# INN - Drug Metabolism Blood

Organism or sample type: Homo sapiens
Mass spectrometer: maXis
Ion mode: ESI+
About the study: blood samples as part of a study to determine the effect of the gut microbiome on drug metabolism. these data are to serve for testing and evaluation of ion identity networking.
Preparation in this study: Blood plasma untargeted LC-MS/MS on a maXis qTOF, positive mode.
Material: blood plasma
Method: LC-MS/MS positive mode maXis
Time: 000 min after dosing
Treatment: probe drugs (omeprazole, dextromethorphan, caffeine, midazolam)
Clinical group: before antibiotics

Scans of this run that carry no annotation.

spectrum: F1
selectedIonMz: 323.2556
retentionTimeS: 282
peak_mz: [126.949, 182.001, 185.155, 187.040, 243.881, 279.896, 283.269, 298.104, 321.244, 323.257]
I: [9, 6, 6, 8, 6, 6, 7, 6, 10, 100]

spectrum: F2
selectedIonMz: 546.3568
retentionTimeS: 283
peak_mz: [104.107, 125.095, 146.979, 283.110, 317.205, 348.706, 385.245, 487.288, 488.284, 546.351]
I: [27, 15, 13, 18, 14, 14, 13, 67, 36, 100]

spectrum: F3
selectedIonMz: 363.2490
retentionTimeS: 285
peak_mz: [123.078, 184.078, 265.242, 295.074, 301.212, 312.234, 347.273, 348.271, 361.269, 363.250]
I: [4, 4, 3, 4, 4, 3, 4, 6, 5, 100]

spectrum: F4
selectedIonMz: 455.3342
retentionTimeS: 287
peak_mz: [93.069, 124.084, 127.114, 161.132, 173.004, 230.005, 353.262, 399.326, 438.342, 455.332]
I: [10, 6, 6, 9, 6, 7, 6, 6, 6, 100]

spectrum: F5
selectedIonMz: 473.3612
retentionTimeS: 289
peak_mz: [91.051, 163.149, 194.944, 345.243, 413.343, 417.334, 437.302, 469.882, 471.289, 473.366]
I: [15, 16, 17, 15, 16, 28, 15, 15, 15, 100]

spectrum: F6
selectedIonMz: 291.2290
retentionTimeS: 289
peak_mz: [121.011, 177.125, 178.976, 198.864, 203.152, 213.997, 218.868, 249.148, 291.230]
I: [6, 7, 7, 6, 13, 5, 5, 7, 100]

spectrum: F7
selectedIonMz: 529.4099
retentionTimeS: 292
peak_mz: [287.161, 289.176, 305.176, 307.179, 345.265, 475.364, 476.380, 493.387, 494.385, 527.330]
I: [85, 65, 100, 43, 41, 46, 44, 94, 76, 46]

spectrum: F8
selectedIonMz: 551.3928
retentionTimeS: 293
peak_mz: [289.183, 361.279, 401.259, 406.319, 451.353, 497.369, 515.367, 534.382, 549.377, 551.392]
I: [14, 16, 16, 13, 19, 19, 14, 15, 26, 100]

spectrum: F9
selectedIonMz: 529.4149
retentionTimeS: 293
peak_mz: [185.095, 287.155, 307.189, 345.286, 405.376, 445.220, 447.381, 493.401, 494.398, 527.338]
I: [38, 47, 84, 44, 42, 51, 37, 73, 68, 100]

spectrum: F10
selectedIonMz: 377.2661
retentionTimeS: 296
peak_mz: [95.088, 157.969, 233.224, 297.239, 314.942, 316.310, 355.220, 375.248, 375.285, 377.268]
I: [9, 8, 7, 8, 7, 8, 12, 12, 15, 100]

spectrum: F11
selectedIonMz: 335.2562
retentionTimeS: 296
peak_mz: [95.083, 100.076, 133.085, 136.122, 185.011, 225.145, 238.225, 252.115, 304.076, 335.256]
I: [7, 7, 7, 8, 13, 7, 10, 7, 8, 100]

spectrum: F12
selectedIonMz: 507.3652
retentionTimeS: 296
peak_mz: [225.111, 227.125, 339.247, 341.251, 473.360, 489.359, 491.381, 504.341, 505.348, 507.368]
I: [19, 20, 13, 8, 8, 8, 12, 8, 62, 100]

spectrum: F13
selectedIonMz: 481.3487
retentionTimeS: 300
peak_mz: [281.249, 339.249, 405.336, 423.342, 429.336, 431.352, 467.371, 479.340, 479.371, 481.351]
I: [4, 18, 4, 6, 8, 4, 8, 8, 12, 100]

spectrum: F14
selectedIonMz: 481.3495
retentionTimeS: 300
peak_mz: [291.230, 337.232, 339.251, 340.256, 423.354, 449.358, 465.358, 479.334, 479.366, 481.351]
I: [4, 4, 18, 5, 4, 4, 4, 17, 8, 100]

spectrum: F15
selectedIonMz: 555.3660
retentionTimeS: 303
peak_mz: [221.153, 260.141, 279.233, 280.102, 334.197, 376.262, 517.386, 519.387, 553.403, 555.365]
I: [3, 3, 6, 3, 4, 3, 3, 3, 4, 100]

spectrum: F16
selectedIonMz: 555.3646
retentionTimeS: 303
peak_mz: [225.042, 333.204, 334.204, 335.222, 336.233, 346.166, 511.286, 553.355, 553.406, 555.363]
I: [2, 4, 3, 4, 3, 3, 2, 6, 4, 100]

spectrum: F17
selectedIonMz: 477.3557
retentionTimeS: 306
peak_mz: [109.100, 303.235, 363.247, 416.358, 441.370, 457.354, 458.329, 475.289, 475.338, 477.357]
I: [9, 7, 7, 6, 12, 10, 6, 12, 100, 99]

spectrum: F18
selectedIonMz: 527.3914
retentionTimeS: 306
peak_mz: [158.066, 251.128, 413.332, 431.352, 450.363, 489.378, 507.328, 524.374, 525.362, 527.390]
I: [4, 6, 5, 5, 6, 5, 6, 5, 7, 100]

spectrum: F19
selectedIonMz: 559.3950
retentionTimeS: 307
peak_mz: [262.175, 263.126, 335.225, 521.418, 523.284, 543.409, 545.429, 556.382, 557.380, 559.400]
I: [3, 4, 4, 4, 4, 4, 4, 4, 66, 100]

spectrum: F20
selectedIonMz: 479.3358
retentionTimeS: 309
peak_mz: [225.045, 291.218, 415.349, 423.340, 458.371, 476.345, 476.384, 477.314, 477.354, 479.336]
I: [6, 7, 10, 6, 9, 30, 8, 14, 81, 100]

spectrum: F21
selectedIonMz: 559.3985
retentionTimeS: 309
peak_mz: [241.181, 245.150, 335.218, 337.237, 339.246, 487.428, 519.259, 556.372, 557.379, 559.395]
I: [5, 8, 10, 21, 5, 7, 5, 5, 100, 79]

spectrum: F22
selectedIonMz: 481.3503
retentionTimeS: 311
peak_mz: [279.226, 339.251, 340.250, 401.335, 418.372, 443.391, 478.358, 479.332, 479.372, 481.353]
I: [4, 21, 10, 4, 4, 5, 7, 5, 10, 100]

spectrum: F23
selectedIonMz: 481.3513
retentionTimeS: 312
peak_mz: [243.136, 339.248, 340.256, 435.348, 443.386, 444.397, 461.359, 478.360, 479.365, 481.349]
I: [7, 19, 9, 7, 12, 6, 6, 11, 17, 100]

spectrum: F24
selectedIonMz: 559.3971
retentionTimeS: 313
peak_mz: [335.221, 337.236, 339.252, 521.413, 543.401, 556.357, 557.379, 559.394]
I: [4, 4, 4, 3, 3, 3, 71, 100]

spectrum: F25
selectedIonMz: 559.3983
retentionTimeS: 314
peak_mz: [111.115, 245.153, 245.225, 263.238, 337.231, 339.249, 361.231, 544.400, 557.383, 559.398]
I: [2, 3, 4, 6, 5, 7, 4, 2, 54, 100]

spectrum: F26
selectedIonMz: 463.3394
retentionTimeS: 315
peak_mz: [183.099, 184.101, 209.115, 211.129, 239.164, 275.201, 303.229, 449.368, 461.328, 463.341]
I: [77, 8, 9, 8, 10, 8, 22, 8, 23, 100]

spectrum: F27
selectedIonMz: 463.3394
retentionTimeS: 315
peak_mz: [183.099, 184.101, 209.115, 247.170, 293.208, 303.231, 431.352, 461.320, 461.351, 463.340]
I: [93, 14, 14, 10, 16, 19, 17, 31, 17, 100]

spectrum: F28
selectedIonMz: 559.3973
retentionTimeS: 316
peak_mz: [207.175, 225.188, 245.223, 335.219, 337.232, 339.252, 361.232, 557.382, 557.456, 559.397]
I: [4, 3, 4, 4, 3, 4, 3, 67, 6, 100]

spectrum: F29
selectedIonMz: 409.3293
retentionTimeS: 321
peak_mz: [135.119, 195.215, 237.114, 310.169, 373.309, 375.330, 391.312, 407.271, 407.318, 409.332]
I: [6, 6, 6, 5, 5, 6, 7, 9, 7, 100]

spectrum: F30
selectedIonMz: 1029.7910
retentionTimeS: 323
peak_mz: [489.354, 491.371, 492.374, 559.398, 561.412, 562.416, 563.424]
I: [4, 24, 8, 5, 100, 37, 13]

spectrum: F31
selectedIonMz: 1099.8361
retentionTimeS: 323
peak_mz: [559.396, 561.413, 562.416, 563.424, 564.434, 633.469]
I: [6, 100, 34, 15, 3, 4]

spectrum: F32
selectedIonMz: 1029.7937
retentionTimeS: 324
peak_mz: [491.371, 492.375, 559.397, 561.413, 562.416, 563.424]
I: [17, 4, 5, 100, 34, 14]

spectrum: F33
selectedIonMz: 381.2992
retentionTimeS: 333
peak_mz: [203.016, 213.046, 264.182, 335.148, 337.168, 339.172, 341.181, 379.260, 379.288, 381.299]
I: [12, 12, 13, 11, 12, 14, 17, 13, 16, 100]

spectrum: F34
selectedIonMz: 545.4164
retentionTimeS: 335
peak_mz: [166.132, 263.238, 281.249, 282.255, 300.258, 506.426, 524.437, 542.389, 543.406, 545.416]
I: [7, 7, 8, 8, 7, 18, 8, 12, 65, 100]

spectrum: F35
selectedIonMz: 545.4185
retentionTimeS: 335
peak_mz: [263.239, 264.242, 281.246, 299.261, 506.425, 524.438, 525.442, 542.395, 543.398, 545.418]
I: [8, 8, 9, 7, 20, 13, 9, 12, 60, 100]

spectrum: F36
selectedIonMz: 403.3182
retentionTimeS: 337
peak_mz: [95.087, 108.092, 133.100, 179.006, 237.185, 249.254, 384.302, 385.342, 400.325, 403.320]
I: [7, 11, 8, 8, 8, 10, 10, 10, 7, 100]

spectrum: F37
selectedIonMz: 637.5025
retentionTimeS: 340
peak_mz: [235.031, 279.232, 338.166, 359.256, 460.380, 559.476, 634.476, 635.408, 635.485, 637.503]
I: [3, 3, 5, 9, 3, 6, 23, 5, 35, 100]

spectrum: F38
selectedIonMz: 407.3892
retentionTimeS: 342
peak_mz: [81.072, 95.084, 97.102, 137.131, 165.126, 173.138, 179.184, 307.258, 405.261, 405.375]
I: [6, 15, 6, 6, 5, 5, 6, 6, 6, 100]

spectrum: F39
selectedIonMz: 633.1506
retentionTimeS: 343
peak_mz: [199.041, 223.067, 357.066, 371.102, 372.103, 373.110, 615.466, 630.439, 631.456, 633.150]
I: [7, 7, 6, 9, 10, 14, 11, 8, 68, 100]

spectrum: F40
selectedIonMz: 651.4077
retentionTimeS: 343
peak_mz: [371.171, 373.166, 375.186, 391.196, 393.203, 559.489, 577.469, 649.396, 649.499, 651.411]
I: [27, 12, 12, 16, 21, 10, 11, 22, 11, 100]

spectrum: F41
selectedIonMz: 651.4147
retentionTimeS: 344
peak_mz: [279.229, 371.167, 391.197, 391.365, 447.276, 577.473, 648.406, 648.469, 649.458, 651.412]
I: [9, 7, 18, 9, 7, 7, 6, 7, 13, 100]

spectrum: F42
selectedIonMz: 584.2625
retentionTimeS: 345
peak_mz: [286.131, 287.135, 297.123, 299.139, 300.142, 584.263]
I: [19, 4, 7, 100, 19, 33]

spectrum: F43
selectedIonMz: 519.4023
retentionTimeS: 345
peak_mz: [237.148, 239.163, 240.167, 293.208, 303.230, 377.265, 503.407, 505.421, 517.384, 519.403]
I: [16, 84, 15, 10, 25, 19, 14, 8, 31, 100]

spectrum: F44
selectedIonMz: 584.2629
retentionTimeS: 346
peak_mz: [286.131, 287.134, 297.123, 299.139, 300.142, 584.262]
I: [18, 3, 6, 100, 16, 32]

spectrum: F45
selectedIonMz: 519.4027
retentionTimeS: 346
peak_mz: [239.162, 240.164, 303.233, 304.233, 377.263, 503.414, 505.426, 517.385, 519.402]
I: [100, 15, 15, 3, 6, 6, 4, 15, 95]

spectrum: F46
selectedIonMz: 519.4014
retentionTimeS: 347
peak_mz: [239.162, 240.165, 303.230, 304.231, 377.271, 487.418, 503.408, 505.422, 517.385, 519.404]
I: [100, 8, 20, 6, 5, 6, 11, 13, 11, 88]

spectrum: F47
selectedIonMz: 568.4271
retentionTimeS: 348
peak_mz: [157.100, 159.113, 187.149, 197.132, 265.194, 282.278, 338.259, 430.322, 476.367, 568.426]
I: [25, 23, 20, 23, 18, 28, 21, 17, 23, 100]

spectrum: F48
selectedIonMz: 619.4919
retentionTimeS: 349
peak_mz: [337.234, 338.240, 339.250, 340.253, 616.461, 617.475, 619.490]
I: [12, 4, 14, 3, 6, 100, 46]

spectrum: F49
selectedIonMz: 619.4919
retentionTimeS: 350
peak_mz: [337.234, 338.237, 339.250, 340.254, 616.465, 617.476, 619.491]
I: [12, 3, 17, 4, 7, 100, 61]

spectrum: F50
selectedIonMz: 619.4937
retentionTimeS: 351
peak_mz: [337.234, 339.251, 340.254, 540.007, 616.467, 617.476, 619.490]
I: [17, 17, 3, 3, 8, 100, 84]

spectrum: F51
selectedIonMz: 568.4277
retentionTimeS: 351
peak_mz: [279.236, 310.308, 338.262, 476.369, 477.371, 533.459, 551.462, 566.441, 566.573, 568.427]
I: [39, 34, 28, 67, 32, 30, 34, 29, 33, 100]

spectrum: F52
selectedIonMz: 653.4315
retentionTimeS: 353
peak_mz: [279.232, 371.179, 373.188, 375.179, 389.185, 391.197, 392.197, 393.196, 651.419, 653.424]
I: [7, 22, 29, 9, 17, 100, 9, 32, 18, 40]

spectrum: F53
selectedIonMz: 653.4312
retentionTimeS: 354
peak_mz: [371.170, 373.185, 375.185, 389.184, 391.197, 392.202, 393.198, 651.410, 651.448, 653.428]
I: [35, 42, 11, 17, 100, 22, 27, 19, 13, 52]

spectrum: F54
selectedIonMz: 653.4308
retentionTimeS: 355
peak_mz: [371.169, 373.188, 375.184, 391.199, 392.197, 393.195, 394.196, 395.191, 651.417, 653.431]
I: [12, 32, 17, 100, 21, 38, 10, 9, 19, 38]

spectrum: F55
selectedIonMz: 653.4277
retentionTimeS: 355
peak_mz: [299.262, 371.170, 373.186, 375.177, 391.199, 392.201, 393.195, 394.206, 651.427, 653.433]
I: [7, 12, 30, 12, 100, 21, 36, 8, 7, 27]

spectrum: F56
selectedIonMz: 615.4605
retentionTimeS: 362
peak_mz: [281.249, 299.258, 317.204, 319.227, 337.236, 338.236, 339.249, 340.257, 613.449, 615.459]
I: [13, 9, 14, 12, 72, 16, 100, 10, 13, 98]

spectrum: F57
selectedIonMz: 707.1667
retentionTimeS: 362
peak_mz: [132.104, 184.072, 357.064, 371.104, 372.102, 373.101, 430.085, 431.086, 705.601, 707.168]
I: [6, 28, 7, 11, 10, 12, 8, 6, 8, 100]

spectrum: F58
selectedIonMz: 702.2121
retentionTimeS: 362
peak_mz: [184.073, 223.061, 299.059, 355.069, 357.065, 359.032, 371.100, 373.094, 429.092, 445.120]
I: [74, 71, 30, 89, 38, 38, 100, 45, 41, 39]

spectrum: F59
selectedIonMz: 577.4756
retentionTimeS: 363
peak_mz: [265.218, 293.249, 405.373, 541.460, 557.453, 559.473, 560.477, 561.484, 575.469, 577.481]
I: [13, 16, 19, 16, 13, 100, 23, 32, 27, 27]

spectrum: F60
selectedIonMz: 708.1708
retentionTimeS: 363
peak_mz: [184.075, 328.155, 341.022, 358.063, 432.088, 505.344, 533.212, 651.419, 706.587, 708.169]
I: [66, 10, 9, 10, 9, 9, 9, 9, 9, 100]

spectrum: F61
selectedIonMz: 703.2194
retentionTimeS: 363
peak_mz: [184.074, 223.064, 285.011, 299.065, 355.070, 359.028, 371.100, 445.123, 447.122, 663.453]
I: [100, 27, 21, 24, 70, 21, 53, 25, 21, 31]

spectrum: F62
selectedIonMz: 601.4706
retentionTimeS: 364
peak_mz: [83.086, 110.106, 173.119, 281.246, 299.255, 544.479, 562.492, 580.503, 598.451, 599.463]
I: [5, 4, 4, 9, 11, 4, 22, 19, 9, 100]

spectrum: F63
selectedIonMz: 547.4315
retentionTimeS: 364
peak_mz: [295.219, 322.247, 363.708, 377.340, 405.298, 406.303, 528.499, 531.449, 545.405, 545.497]
I: [26, 30, 26, 25, 49, 46, 24, 24, 100, 50]

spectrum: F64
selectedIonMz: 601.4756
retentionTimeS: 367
peak_mz: [264.239, 281.249, 282.254, 299.258, 321.235, 562.489, 580.508, 598.449, 599.462, 601.482]
I: [4, 6, 7, 6, 5, 7, 6, 4, 100, 70]

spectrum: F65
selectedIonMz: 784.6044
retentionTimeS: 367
peak_mz: [184.073, 185.076, 780.552, 781.556, 782.567]
I: [100, 6, 4, 7, 7]

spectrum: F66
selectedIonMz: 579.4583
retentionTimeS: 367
peak_mz: [405.375, 435.342, 541.468, 543.478, 559.472, 560.475, 561.487, 562.485, 577.483, 579.461]
I: [10, 6, 7, 7, 42, 16, 21, 7, 23, 100]

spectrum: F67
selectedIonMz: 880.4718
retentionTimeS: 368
peak_mz: [305.980, 306.984, 576.486, 627.531, 637.446, 786.507, 808.593, 809.585, 878.487, 880.479]
I: [78, 15, 10, 14, 11, 11, 14, 13, 19, 100]

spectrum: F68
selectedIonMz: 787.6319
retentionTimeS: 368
peak_mz: [184.073, 185.076, 784.585, 785.588]
I: [100, 6, 11, 7]

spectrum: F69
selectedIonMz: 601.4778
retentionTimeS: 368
peak_mz: [153.135, 263.238, 281.246, 299.258, 322.231, 457.330, 562.490, 598.451, 599.465, 601.479]
I: [5, 10, 13, 13, 6, 7, 10, 10, 100, 94]

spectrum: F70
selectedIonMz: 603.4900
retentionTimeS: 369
peak_mz: [163.151, 181.080, 194.992, 335.306, 365.153, 458.329, 600.473, 601.309, 601.471, 603.494]
I: [4, 4, 4, 4, 4, 8, 40, 4, 100, 42]

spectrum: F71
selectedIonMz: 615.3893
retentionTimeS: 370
peak_mz: [299.254, 319.228, 321.242, 335.148, 337.159, 337.234, 339.178, 339.250, 613.378, 613.448]
I: [12, 13, 19, 10, 20, 30, 9, 100, 12, 22]

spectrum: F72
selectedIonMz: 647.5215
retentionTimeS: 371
peak_mz: [199.024, 262.252, 337.234, 367.286, 463.302, 527.399, 644.425, 645.454, 645.511, 647.522]
I: [10, 11, 5, 5, 7, 6, 9, 6, 16, 100]

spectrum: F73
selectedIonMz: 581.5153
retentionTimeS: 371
peak_mz: [83.087, 280.234, 525.463, 527.488, 543.470, 545.494, 560.469, 561.489, 562.486, 579.462]
I: [7, 10, 11, 9, 8, 22, 12, 48, 16, 100]

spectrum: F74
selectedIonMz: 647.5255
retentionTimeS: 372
peak_mz: [154.095, 337.168, 367.277, 388.190, 534.352, 544.658, 605.362, 609.436, 645.497, 647.525]
I: [6, 8, 11, 7, 7, 8, 8, 7, 35, 100]

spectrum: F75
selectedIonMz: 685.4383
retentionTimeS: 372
peak_mz: [166.102, 292.906, 352.189, 395.206, 421.219, 683.288, 683.383, 683.462, 683.915, 685.438]
I: [14, 13, 14, 18, 13, 21, 15, 24, 14, 100]

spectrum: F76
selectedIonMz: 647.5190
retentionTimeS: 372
peak_mz: [262.249, 326.292, 367.276, 368.285, 489.349, 611.396, 644.475, 645.429, 645.509, 647.521]
I: [5, 5, 7, 5, 4, 5, 5, 5, 19, 100]

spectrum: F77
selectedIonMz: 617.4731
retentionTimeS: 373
peak_mz: [199.025, 319.224, 337.168, 337.239, 339.248, 340.256, 343.220, 615.458, 615.581, 617.474]
I: [4, 6, 10, 17, 46, 7, 7, 26, 15, 100]

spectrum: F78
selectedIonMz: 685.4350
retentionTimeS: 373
peak_mz: [134.098, 307.274, 334.175, 419.227, 502.318, 626.442, 647.457, 683.453, 683.490, 685.433]
I: [5, 4, 3, 7, 4, 4, 3, 4, 5, 100]

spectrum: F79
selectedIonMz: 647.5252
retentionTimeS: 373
peak_mz: [264.271, 309.115, 335.154, 336.154, 339.254, 367.285, 368.273, 644.496, 645.508, 647.524]
I: [12, 13, 14, 14, 19, 46, 12, 11, 41, 100]

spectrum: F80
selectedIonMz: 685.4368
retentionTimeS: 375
peak_mz: [184.073, 229.037, 402.229, 403.208, 420.240, 599.458, 647.459, 665.037, 682.544, 685.436]
I: [2, 1, 1, 1, 1, 1, 2, 1, 1, 100]

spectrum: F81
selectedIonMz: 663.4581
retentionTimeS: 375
peak_mz: [383.141, 495.261, 496.301, 551.322, 607.394, 608.401, 625.425, 627.489, 661.529, 663.455]
I: [24, 39, 15, 39, 46, 34, 31, 16, 15, 100]

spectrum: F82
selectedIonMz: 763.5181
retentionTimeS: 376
peak_mz: [101.070, 184.073, 185.076, 186.078, 759.573, 760.581, 761.590]
I: [9, 100, 10, 3, 13, 30, 12]

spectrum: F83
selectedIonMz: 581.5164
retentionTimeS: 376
peak_mz: [249.218, 525.469, 527.486, 543.480, 544.478, 545.489, 546.506, 561.486, 562.496, 579.486]
I: [35, 32, 25, 100, 33, 57, 42, 65, 43, 39]

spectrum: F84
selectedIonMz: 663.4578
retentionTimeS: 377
peak_mz: [439.201, 495.266, 551.325, 552.332, 607.388, 608.411, 625.478, 626.420, 661.472, 663.457]
I: [12, 42, 50, 16, 47, 13, 20, 13, 21, 100]

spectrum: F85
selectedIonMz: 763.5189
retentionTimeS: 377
peak_mz: [101.071, 184.073, 185.075, 759.572, 760.582, 761.585]
I: [5, 100, 13, 12, 31, 15]

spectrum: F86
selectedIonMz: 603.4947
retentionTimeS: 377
peak_mz: [195.102, 267.132, 301.215, 321.241, 324.199, 600.461, 601.483, 603.495]
I: [7, 6, 4, 4, 9, 27, 100, 69]

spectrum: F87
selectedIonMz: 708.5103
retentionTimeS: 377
peak_mz: [184.072, 495.260, 551.334, 591.429, 607.382, 608.398, 663.453, 664.457, 705.440, 708.506]
I: [57, 14, 24, 15, 16, 38, 100, 44, 17, 36]

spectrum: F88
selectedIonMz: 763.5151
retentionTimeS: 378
peak_mz: [101.070, 184.073, 185.076, 759.572, 760.581, 761.588]
I: [9, 100, 16, 15, 29, 13]

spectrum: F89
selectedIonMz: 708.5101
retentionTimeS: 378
peak_mz: [496.266, 551.326, 571.470, 607.397, 608.391, 645.459, 663.456, 664.448, 665.471, 708.515]
I: [16, 43, 19, 26, 34, 21, 100, 51, 17, 41]

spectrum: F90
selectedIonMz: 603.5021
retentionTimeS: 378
peak_mz: [171.998, 195.096, 321.244, 324.207, 433.361, 585.506, 600.465, 601.421, 601.475, 603.494]
I: [6, 5, 7, 6, 6, 7, 10, 13, 95, 100]

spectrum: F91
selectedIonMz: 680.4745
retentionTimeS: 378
peak_mz: [551.333, 607.384, 621.435, 636.430, 637.431, 639.436, 644.430, 663.452, 664.448, 677.431]
I: [42, 44, 18, 15, 31, 20, 20, 100, 28, 18]

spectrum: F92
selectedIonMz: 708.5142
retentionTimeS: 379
peak_mz: [184.066, 439.205, 495.268, 551.323, 607.391, 608.392, 663.453, 664.459, 665.470, 708.512]
I: [12, 12, 11, 14, 32, 13, 100, 27, 16, 62]

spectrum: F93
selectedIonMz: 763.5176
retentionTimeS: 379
peak_mz: [101.071, 184.073, 185.076, 186.079, 759.577, 760.580, 761.586]
I: [8, 100, 12, 4, 19, 34, 12]

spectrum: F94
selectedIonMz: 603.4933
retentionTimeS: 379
peak_mz: [143.106, 300.271, 321.247, 324.198, 531.167, 563.353, 600.467, 601.407, 601.480, 603.496]
I: [6, 6, 14, 10, 6, 6, 22, 6, 96, 100]

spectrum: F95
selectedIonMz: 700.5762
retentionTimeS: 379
peak_mz: [184.072, 264.269, 265.269, 297.085, 339.288, 502.497, 520.516, 521.506, 682.561, 683.566]
I: [43, 100, 29, 13, 26, 35, 86, 54, 97, 56]

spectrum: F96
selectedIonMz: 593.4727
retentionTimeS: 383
peak_mz: [137.133, 172.129, 193.166, 263.222, 279.231, 310.307, 339.250, 343.227, 591.464, 593.473]
I: [11, 7, 7, 8, 12, 14, 22, 30, 13, 100]

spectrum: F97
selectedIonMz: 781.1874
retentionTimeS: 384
peak_mz: [146.981, 184.072, 185.075, 371.107, 372.105, 597.482, 721.473, 723.489, 781.187]
I: [6, 100, 4, 4, 4, 6, 7, 4, 33]

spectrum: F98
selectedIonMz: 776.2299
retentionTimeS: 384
peak_mz: [223.065, 285.012, 299.061, 355.068, 371.104, 429.086, 445.121, 503.112, 597.487, 721.486]
I: [57, 33, 55, 100, 89, 41, 75, 34, 53, 82]

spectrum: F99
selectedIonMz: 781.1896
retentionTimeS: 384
peak_mz: [146.980, 184.073, 356.069, 575.498, 597.483, 598.485, 721.483, 781.187]
I: [5, 100, 3, 4, 7, 4, 10, 15]

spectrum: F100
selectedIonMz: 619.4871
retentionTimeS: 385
peak_mz: [339.250, 340.254, 343.220, 393.974, 540.003, 558.015, 616.582, 617.411, 617.473, 619.491]
I: [26, 8, 12, 3, 12, 4, 4, 6, 23, 100]

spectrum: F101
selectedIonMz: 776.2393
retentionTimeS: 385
peak_mz: [146.983, 223.062, 299.061, 355.070, 356.069, 371.097, 372.101, 575.493, 597.484, 721.481]
I: [24, 32, 19, 33, 21, 100, 28, 25, 52, 45]

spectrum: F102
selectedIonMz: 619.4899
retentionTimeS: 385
peak_mz: [337.233, 339.250, 340.253, 343.228, 344.223, 540.007, 616.584, 617.394, 617.476, 619.490]
I: [4, 12, 5, 5, 4, 8, 3, 3, 10, 100]

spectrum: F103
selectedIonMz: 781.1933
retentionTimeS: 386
peak_mz: [146.982, 184.073, 575.500, 597.488, 598.488, 721.479, 722.477, 781.190]
I: [5, 100, 4, 8, 4, 11, 4, 4]

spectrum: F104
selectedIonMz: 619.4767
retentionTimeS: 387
peak_mz: [227.925, 339.258, 341.214, 343.222, 393.962, 477.991, 540.012, 558.035, 617.393, 617.467]
I: [66, 88, 36, 67, 33, 87, 91, 67, 33, 100]

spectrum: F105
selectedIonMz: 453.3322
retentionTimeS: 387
peak_mz: [97.065, 161.133, 166.037, 187.035, 188.043, 219.214, 228.079, 287.037, 391.251, 453.338]
I: [7, 9, 8, 85, 10, 8, 10, 7, 8, 100]

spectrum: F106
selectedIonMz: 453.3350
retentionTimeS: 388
peak_mz: [80.950, 159.008, 185.010, 187.037, 190.862, 216.926, 221.085, 292.800, 451.241, 453.333]
I: [7, 5, 4, 100, 5, 5, 6, 5, 4, 70]

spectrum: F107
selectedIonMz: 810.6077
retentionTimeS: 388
peak_mz: [146.982, 184.073, 625.513, 626.513, 749.509, 750.503, 806.565, 807.567, 808.584, 810.597]
I: [22, 90, 12, 13, 14, 9, 23, 19, 100, 37]

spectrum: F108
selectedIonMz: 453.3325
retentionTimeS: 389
peak_mz: [149.063, 187.037, 188.038, 304.268, 307.802, 382.760, 393.142, 435.349, 451.264, 453.330]
I: [3, 67, 9, 4, 4, 4, 3, 3, 3, 100]

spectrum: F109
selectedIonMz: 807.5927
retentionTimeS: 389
peak_mz: [146.981, 184.073, 264.271, 623.496, 624.511, 625.517, 747.497, 749.506, 750.518, 804.550]
I: [35, 100, 9, 16, 10, 27, 29, 39, 13, 22]

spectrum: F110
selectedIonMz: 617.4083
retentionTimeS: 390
peak_mz: [319.223, 321.256, 339.248, 341.201, 343.215, 376.184, 519.991, 540.015, 615.462, 615.584]
I: [34, 15, 34, 27, 35, 17, 14, 21, 17, 100]

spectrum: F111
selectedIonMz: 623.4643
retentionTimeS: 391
peak_mz: [309.948, 343.220, 344.224, 393.973, 455.986, 475.994, 540.003, 620.488, 621.445, 623.465]
I: [20, 100, 41, 14, 18, 17, 60, 33, 35, 56]

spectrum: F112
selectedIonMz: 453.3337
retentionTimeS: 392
peak_mz: [187.036, 188.041, 205.047, 453.335]
I: [76, 13, 4, 100]

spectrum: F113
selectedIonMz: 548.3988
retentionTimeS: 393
peak_mz: [121.101, 129.095, 159.115, 163.147, 219.220, 296.229, 456.336, 458.353, 534.451, 548.396]
I: [36, 28, 25, 33, 29, 24, 34, 51, 26, 100]

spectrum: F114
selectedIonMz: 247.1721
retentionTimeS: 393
peak_mz: [80.950, 86.986, 124.086, 125.090, 165.902, 189.115, 192.077, 230.880, 240.875, 247.169]
I: [7, 6, 100, 11, 5, 10, 5, 7, 7, 6]

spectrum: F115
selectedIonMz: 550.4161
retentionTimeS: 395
peak_mz: [121.099, 133.101, 157.098, 173.134, 181.098, 187.149, 209.127, 547.446, 548.397, 550.418]
I: [34, 22, 25, 27, 27, 25, 28, 26, 41, 100]

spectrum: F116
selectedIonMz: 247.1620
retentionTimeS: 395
peak_mz: [80.947, 124.087, 125.088, 126.917, 129.919, 148.082, 165.115, 185.881, 189.113, 230.145]
I: [7, 100, 15, 7, 8, 10, 13, 7, 5, 6]

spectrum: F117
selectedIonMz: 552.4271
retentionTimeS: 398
peak_mz: [139.115, 144.092, 209.131, 225.160, 263.186, 458.349, 459.365, 460.375, 550.418, 550.629]
I: [4, 4, 6, 3, 3, 3, 4, 4, 17, 100]

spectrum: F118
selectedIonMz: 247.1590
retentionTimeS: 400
peak_mz: [80.947, 107.062, 124.086, 125.091, 148.088, 149.089, 165.113, 206.136, 232.865]
I: [7, 5, 100, 11, 4, 6, 4, 7, 5]
